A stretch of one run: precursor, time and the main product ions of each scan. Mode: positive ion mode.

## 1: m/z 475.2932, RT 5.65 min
147.094	27
174.996	28
251.033	999
252.037	159
307.098	634
308.102	185
309.104	24
363.163	511
364.168	114

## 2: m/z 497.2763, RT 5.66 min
195.070	24
385.148	44
441.211	397
442.215	122
497.275	999

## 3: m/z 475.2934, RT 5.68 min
104.963	22
186.974	21
251.032	999
252.035	190
269.045	29
307.098	765
308.101	160
309.107	25
363.165	433
364.167	126

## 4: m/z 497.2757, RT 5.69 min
104.964	118
195.068	101
385.148	55
441.214	364
442.216	260
497.276	999

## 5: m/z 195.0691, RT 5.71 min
69.011	33
70.032	33
83.029	99
98.032	32
109.012	51
110.044	304
111.028	26
123.017	200
138.042	999
139.043	39
154.050	47
195.069	271

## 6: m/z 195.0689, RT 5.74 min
83.029	108
98.031	28
109.012	49
110.044	343
123.016	185
138.042	999
139.046	50
154.052	49
195.068	283

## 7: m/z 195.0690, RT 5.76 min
81.012	24
83.029	110
98.032	26
109.013	44
110.044	292
123.017	216
138.042	999
154.049	25
195.069	228

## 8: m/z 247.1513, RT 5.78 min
107.033	49
120.055	212
124.061	999
125.065	109
148.063	119
154.055	121
165.093	69

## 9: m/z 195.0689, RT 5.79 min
70.031	24
83.029	94
98.032	20
109.012	47
110.044	282
123.017	196
138.042	999
139.044	57
154.050	27
195.069	294

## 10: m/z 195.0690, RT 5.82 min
69.011	36
83.029	83
98.029	28
109.012	50
110.044	255
111.028	23
123.017	168
138.042	999
139.044	37
154.050	35
195.069	209

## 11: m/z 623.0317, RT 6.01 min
289.932	62
331.944	152
351.952	89
393.964	233
413.970	165
415.966	114
455.981	187
457.978	58
475.989	215
477.985	370
540.004	999
541.006	95
558.015	333
623.031	758

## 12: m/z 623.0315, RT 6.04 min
289.931	96
331.943	155
351.952	101
393.963	268
413.970	167
415.968	143
455.982	219
457.980	72
475.989	242
477.985	399
540.004	999
541.005	85
558.014	321
623.030	688

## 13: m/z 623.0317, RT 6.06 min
289.930	77
331.944	146
351.951	103
393.963	270
413.971	182
415.967	138
455.984	221
457.979	75
475.988	223
477.985	394
540.004	999
541.007	85
558.016	348
623.031	722

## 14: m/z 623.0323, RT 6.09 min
289.931	87
331.945	146
351.951	97
393.963	267
413.970	148
415.965	125
455.983	207
457.978	58
475.989	229
477.985	358
540.005	999
541.005	70
558.015	342
623.031	744

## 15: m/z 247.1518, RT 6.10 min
98.034	73
120.053	149
124.060	999
148.063	209
154.052	64
165.092	55

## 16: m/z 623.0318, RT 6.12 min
289.932	94
331.944	129
351.951	82
393.964	249
413.970	173
415.965	136
455.982	213
457.980	73
475.991	236
477.986	372
540.004	999
541.007	79
558.014	332
623.032	692

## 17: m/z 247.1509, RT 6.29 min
83.027	113
107.034	51
120.054	100
124.061	999
125.059	52
148.063	190
165.090	50

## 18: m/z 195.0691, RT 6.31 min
69.013	21
81.015	30
83.030	86
97.010	20
109.011	64
110.044	270
123.016	175
124.086	28
138.042	999
139.045	20
154.051	41
195.068	204

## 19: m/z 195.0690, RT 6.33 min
83.029	63
97.010	23
98.031	59
109.014	21
110.044	291
111.029	23
123.017	186
138.042	999
139.044	48
154.049	22
195.069	183

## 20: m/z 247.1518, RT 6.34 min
83.027	83
103.022	50
107.031	145
120.054	134
124.061	999
148.063	425
154.050	50
165.093	145

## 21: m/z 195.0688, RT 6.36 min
70.031	24
83.030	58
98.031	36
109.013	66
110.044	278
123.018	166
138.042	999
139.045	35
154.051	32
195.068	220

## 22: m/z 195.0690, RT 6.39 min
70.032	27
83.029	74
109.011	49
110.044	331
111.028	25
123.017	225
124.084	23
138.042	999
139.044	61
154.051	52
195.068	312

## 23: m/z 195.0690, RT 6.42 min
69.012	32
83.029	52
98.030	26
109.012	70
110.044	200
123.016	166
138.042	999
139.044	62
154.050	22
169.114	21
195.068	235

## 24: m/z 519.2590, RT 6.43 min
104.965	39
123.089	61
128.928	32
184.869	146
444.378	44
517.386	34
517.470	53
519.257	999

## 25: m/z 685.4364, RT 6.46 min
184.867	50
214.950	39
228.965	30
230.940	29
519.267	69
520.250	35
683.435	34
685.440	999

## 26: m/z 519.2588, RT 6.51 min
104.964	65
123.093	67
128.927	48
172.960	41
184.869	138
444.383	41
517.372	32
517.466	53
519.258	999

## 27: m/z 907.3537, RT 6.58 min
515.194	12
907.355	999

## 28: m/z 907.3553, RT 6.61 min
515.192	12
907.355	999

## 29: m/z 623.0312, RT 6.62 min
289.931	83
331.943	138
351.953	113
393.963	226
413.971	174
415.967	152
455.982	195
457.979	79
475.990	208
477.985	440
540.003	999
541.005	101
558.015	386
623.031	807

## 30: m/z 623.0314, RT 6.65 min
287.937	70
331.943	142
351.953	126
393.964	243
413.969	141
415.967	153
455.982	193
457.977	84
475.988	256
477.984	375
540.004	999
541.007	102
558.016	308
623.031	792

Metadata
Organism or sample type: Paenibacillus
Acquired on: impact HD
Medium: Nutrient Broth
Material: bacterial culture extract
Time: 48 h
Dataset: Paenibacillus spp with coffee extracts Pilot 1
